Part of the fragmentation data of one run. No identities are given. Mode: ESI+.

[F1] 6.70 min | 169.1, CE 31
107.1 7
109.2 5
123.1 20
137.1 18
140.1 6
141.1 46
150.1 14
151.1 100
152.1 7

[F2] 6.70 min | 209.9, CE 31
163.0 4
164.0 7
177.9 100

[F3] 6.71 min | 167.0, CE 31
105.1 4
107.1 6
120.1 37
121.1 25
123.1 11
125.2 5
134.0 13
134.9 100
136.0 4
138.1 9
139.1 17
148.1 8
149.0 61
150.1 4
153.0 5

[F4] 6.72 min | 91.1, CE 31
62.2 9
63.2 10
72.2 25
73.1 100
74.0 4
75.2 12

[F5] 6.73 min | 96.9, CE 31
55.2 8
69.1 14
79.0 100

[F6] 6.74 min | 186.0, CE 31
95.1 10
104.1 8
110.1 55
120.1 11
123.1 14
139.1 18
140.1 7
143.1 20
149.2 7
151.1 11
153.0 8
154.0 7
157.2 15
158.2 7
167.1 100
168.2 41
169.1 80
170.0 84

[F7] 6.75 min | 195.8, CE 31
163.9 100

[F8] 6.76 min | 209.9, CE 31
163.0 4
164.0 6
177.9 100

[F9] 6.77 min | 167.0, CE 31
105.1 10
107.1 8
120.1 67
121.1 48
123.0 15
125.2 7
131.2 4
132.1 6
133.2 7
134.0 10
135.0 100
136.1 6
138.1 13
139.1 32
148.1 12
149.0 74
150.2 7
153.0 5

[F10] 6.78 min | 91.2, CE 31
63.2 8
72.6 41
73.2 100
75.2 6
79.2 7
91.2 7

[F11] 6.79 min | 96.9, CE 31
55.0 4
69.2 5
79.1 100

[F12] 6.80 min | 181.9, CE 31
133.1 51
134.1 100
135.1 42
136.1 6
149.0 67
150.0 7
163.1 11
164.0 12

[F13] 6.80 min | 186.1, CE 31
77.1 6
95.1 12
104.1 12
110.2 43
120.1 11
123.2 15
139.1 20
140.1 6
143.0 19
149.2 6
151.1 8
153.0 8
157.2 23
158.1 6
167.1 80
168.2 32
169.1 78
170.0 100

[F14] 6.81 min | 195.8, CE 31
163.9 100

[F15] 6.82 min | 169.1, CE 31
107.1 8
109.2 7
123.1 19
137.0 9
140.3 6
141.2 47
150.3 24
151.1 100
152.1 7

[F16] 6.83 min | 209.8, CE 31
163.0 6
164.0 5
178.0 100

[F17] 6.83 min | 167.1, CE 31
105.0 8
107.2 11
109.1 6
111.2 7
120.1 65
121.2 53
123.1 21
124.2 8
125.1 9
134.0 8
134.9 61
136.1 5
137.0 5
138.1 16
139.1 33
148.2 18
149.0 100
150.1 15

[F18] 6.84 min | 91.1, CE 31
73.1 100

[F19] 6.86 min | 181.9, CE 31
133.1 47
134.1 100
135.1 47
136.1 6
149.0 44
150.0 5
163.1 11
164.0 19

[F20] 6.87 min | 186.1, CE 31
77.0 6
95.1 10
104.1 11
110.1 46
120.0 14
123.2 16
138.1 6
139.2 17
140.1 5
143.0 21
149.1 8
151.1 9
152.9 7
157.1 18
167.1 81
168.3 35
169.1 73
170.0 100

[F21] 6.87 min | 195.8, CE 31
163.2 11
164.1 100
177.1 7
178.0 9

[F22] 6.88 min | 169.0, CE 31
107.2 8
109.2 6
123.1 17
137.0 7
140.1 4
141.1 49
150.2 18
151.1 100
152.1 6

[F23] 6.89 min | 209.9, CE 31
139.1 6
163.0 7
164.1 7
167.2 5
177.9 100

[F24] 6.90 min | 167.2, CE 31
95.0 5
105.1 9
107.1 11
109.2 4
111.2 6
120.2 59
121.1 58
122.1 4
123.2 16
124.1 5
125.2 16
134.9 35
138.1 13
139.2 36
140.2 7
148.2 16
149.0 100
150.1 14

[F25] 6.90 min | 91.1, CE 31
73.0 100

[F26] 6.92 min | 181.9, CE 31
133.1 46
134.1 100
135.1 41
136.1 6
149.0 15
163.3 16
164.0 26

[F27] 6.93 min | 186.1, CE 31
77.2 6
95.1 9
104.1 11
110.1 31
120.0 11
123.2 11
139.1 11
140.1 5
143.0 21
149.1 6
151.1 6
157.1 14
158.2 5
167.0 52
168.3 31
169.1 49
170.0 100

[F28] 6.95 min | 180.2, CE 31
132.3 9
133.1 79
134.1 100
135.2 25
137.1 4
148.0 4
151.0 39
152.0 20
161.3 18
162.0 59
163.2 88

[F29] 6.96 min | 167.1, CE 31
105.1 10
107.2 12
109.2 6
120.2 66
121.1 71
123.1 19
124.2 7
125.1 10
130.1 4
135.0 9
138.2 15
139.1 43
140.1 6
148.1 14
149.1 100
150.1 23

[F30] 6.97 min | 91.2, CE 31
73.1 100

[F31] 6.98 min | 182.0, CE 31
133.1 52
134.1 100
135.1 46
136.1 8
149.0 8
163.3 19
164.0 42

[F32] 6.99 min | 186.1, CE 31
77.1 6
95.1 7
104.0 9
110.1 34
111.1 4
120.1 13
123.1 11
125.0 4
139.1 15
140.1 6
143.0 16
151.1 9
152.9 5
157.2 12
167.1 62
168.2 32
169.0 53
170.0 100

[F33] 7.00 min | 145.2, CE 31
85.1 24
98.3 5
99.1 28
102.0 13
126.3 6
127.1 100

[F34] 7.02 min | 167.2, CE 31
97.2 6
105.2 12
107.1 13
109.1 6
111.1 5
120.1 75
121.2 71
122.3 7
123.1 23
124.1 8
125.2 11
134.9 8
138.2 16
139.1 56
140.1 14
148.2 13
149.1 100
150.2 35

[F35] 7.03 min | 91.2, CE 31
73.1 100

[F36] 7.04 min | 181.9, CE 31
133.1 44
134.1 100
135.1 37
136.1 6
163.3 17
164.0 60

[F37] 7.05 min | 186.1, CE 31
77.1 6
95.1 11
104.1 11
110.1 25
111.1 4
120.1 11
123.2 13
139.1 12
140.1 5
143.1 16
146.0 5
151.1 7
157.0 11
167.1 49
168.3 24
169.1 42
170.0 100

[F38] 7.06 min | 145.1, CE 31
85.1 27
98.2 4
99.1 26
102.1 12
103.1 4
127.1 100

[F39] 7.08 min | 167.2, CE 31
95.1 6
105.2 12
107.2 16
111.1 7
120.1 69
121.1 74
122.1 7
123.1 21
124.2 16
125.2 13
131.2 7
135.1 6
138.2 24
139.1 60
140.2 12
148.3 17
149.1 100
150.1 36

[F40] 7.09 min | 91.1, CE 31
71.9 4
73.1 100

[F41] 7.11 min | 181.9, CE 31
133.1 50
134.2 100
135.1 44
136.1 6
163.3 22
164.0 62

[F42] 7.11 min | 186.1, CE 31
77.0 8
95.1 10
104.1 13
110.1 24
120.0 12
123.2 9
139.2 10
140.2 6
142.9 18
151.1 5
157.1 10
158.1 5
167.1 50
168.3 20
169.1 51
170.0 100

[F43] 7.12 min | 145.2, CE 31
85.1 29
99.1 23
102.0 13
127.0 100

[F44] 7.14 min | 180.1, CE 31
121.2 5
132.3 9
133.1 69
134.1 74
135.2 21
151.0 46
152.1 16
161.1 16
162.0 67
163.1 100

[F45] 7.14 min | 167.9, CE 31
105.0 6
107.2 12
109.2 6
121.1 40
122.1 14
123.2 18
124.2 5
125.1 10
126.1 5
139.1 34
140.1 23
149.0 53
150.0 100
151.0 21

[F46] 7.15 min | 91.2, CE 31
73.0 100

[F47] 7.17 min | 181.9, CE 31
133.1 50
134.1 100
135.1 47
136.1 7
153.1 4
154.2 5
163.3 20
164.0 70

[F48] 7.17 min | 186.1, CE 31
77.1 6
95.0 10
104.1 9
110.1 24
120.1 13
123.1 11
139.1 9
143.0 17
151.1 7
157.1 10
167.1 40
168.2 19
169.1 47
170.0 100

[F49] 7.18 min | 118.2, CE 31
59.1 5
71.1 6
72.1 100
75.1 18
90.2 7
99.0 4
100.1 26
101.0 12
118.1 8

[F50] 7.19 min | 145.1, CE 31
85.1 28
99.1 29
102.0 12
103.2 4
126.2 8
127.1 100

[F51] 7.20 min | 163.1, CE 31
89.1 26
101.1 6
107.1 100
117.1 12
119.0 8
132.0 8
134.0 5
135.1 7
136.0 5
144.0 12
145.0 23
146.0 53
147.1 5

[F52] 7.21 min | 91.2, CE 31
73.2 100

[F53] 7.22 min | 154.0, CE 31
93.2 4
95.1 5
107.1 7
109.1 8
125.1 6
135.2 33
136.0 100

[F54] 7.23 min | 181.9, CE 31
133.1 46
134.1 100
135.1 38
136.2 6
163.2 18
163.9 69

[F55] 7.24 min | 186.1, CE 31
77.1 7
95.1 9
104.1 10
110.2 31
120.1 12
123.1 11
138.1 5
139.1 14
140.2 4
142.9 20
149.0 4
151.1 8
157.1 10
167.0 51
168.2 27
169.1 50
170.0 100

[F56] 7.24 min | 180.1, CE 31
105.0 6
132.3 10
133.1 68
134.1 72
135.2 22
145.2 4
147.1 5
151.0 52
152.1 17
161.0 17
162.0 78
163.1 100

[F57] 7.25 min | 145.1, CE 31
85.1 29
99.2 24
102.0 11
127.0 100

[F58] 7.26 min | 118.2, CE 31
59.1 4
71.2 5
72.1 100
75.0 17
90.1 9
99.1 4
100.1 26
101.1 14
118.1 8

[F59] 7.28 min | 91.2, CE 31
73.1 100

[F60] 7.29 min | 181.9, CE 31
133.1 47
134.1 100
135.1 41
136.2 6
163.3 22
164.0 66

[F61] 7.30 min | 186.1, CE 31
77.1 6
95.0 9
104.1 10
110.1 26
120.1 12
123.1 11
139.1 9
140.2 5
143.0 17
151.1 6
157.1 11
167.1 43
168.2 26
169.0 51
170.0 100

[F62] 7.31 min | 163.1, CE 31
89.1 29
101.1 8
107.2 100
117.1 16
119.1 11
121.1 5
132.0 5
134.1 4
135.1 8
136.0 10
144.0 7
145.2 30
146.0 96
147.2 6

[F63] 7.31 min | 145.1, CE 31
85.1 35
99.1 24
102.0 13
103.2 5
127.0 100

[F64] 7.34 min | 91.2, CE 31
73.1 100

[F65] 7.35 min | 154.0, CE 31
95.2 6
107.1 7
109.2 7
125.1 7
135.1 25
136.0 100

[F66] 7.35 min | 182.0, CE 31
133.2 49
134.1 100
135.1 39
136.1 6
162.1 4
163.3 18
164.0 69

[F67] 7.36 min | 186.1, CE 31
77.1 7
95.1 10
104.1 9
110.2 29
120.1 12
123.2 10
139.1 12
140.1 5
142.4 5
143.1 13
149.2 5
151.1 7
157.1 13
167.1 52
168.2 23
169.1 50
170.1 100

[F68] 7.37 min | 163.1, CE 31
89.1 28
101.0 6
105.1 5
107.1 100
117.1 14
118.1 5
119.1 9
132.0 13
134.0 7
135.0 7
136.1 8
144.1 7
145.1 28
146.0 74
147.1 6

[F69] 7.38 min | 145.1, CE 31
85.1 32
98.2 4
99.1 24
102.1 10
103.1 4
127.0 100

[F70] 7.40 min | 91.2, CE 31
73.1 100

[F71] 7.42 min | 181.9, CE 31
133.1 44
134.1 100
135.1 40
136.2 5
149.1 5
163.2 17
164.0 36

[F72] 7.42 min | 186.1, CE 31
77.1 7
95.1 8
104.1 10
110.1 30
120.1 12
123.2 9
139.1 10
143.1 15
149.2 5
151.2 7
157.1 13
167.1 46
168.2 25
169.0 50
170.1 100

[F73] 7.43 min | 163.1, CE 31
89.1 27
101.1 7
105.1 5
107.1 100
117.1 18
118.0 8
119.1 9
121.1 5
131.1 5
132.0 35
133.9 23
135.1 7
136.0 4
144.1 7
145.1 25
146.0 43
147.0 7

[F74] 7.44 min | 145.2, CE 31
85.1 46
98.2 4
99.1 25
102.0 10
126.2 5
127.1 100

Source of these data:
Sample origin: Rattus norvegicus
Mass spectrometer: Thermo Q Exactive Orbitrap
This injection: method: positive mode, reversed phase C18-PFP; material: brain tissue; chromatography: Reversed phase; ACE Excel 2 C18-PFP (100 x 2.1mm, 2um)
Project: Cocaine administration and withdrawal
Accession: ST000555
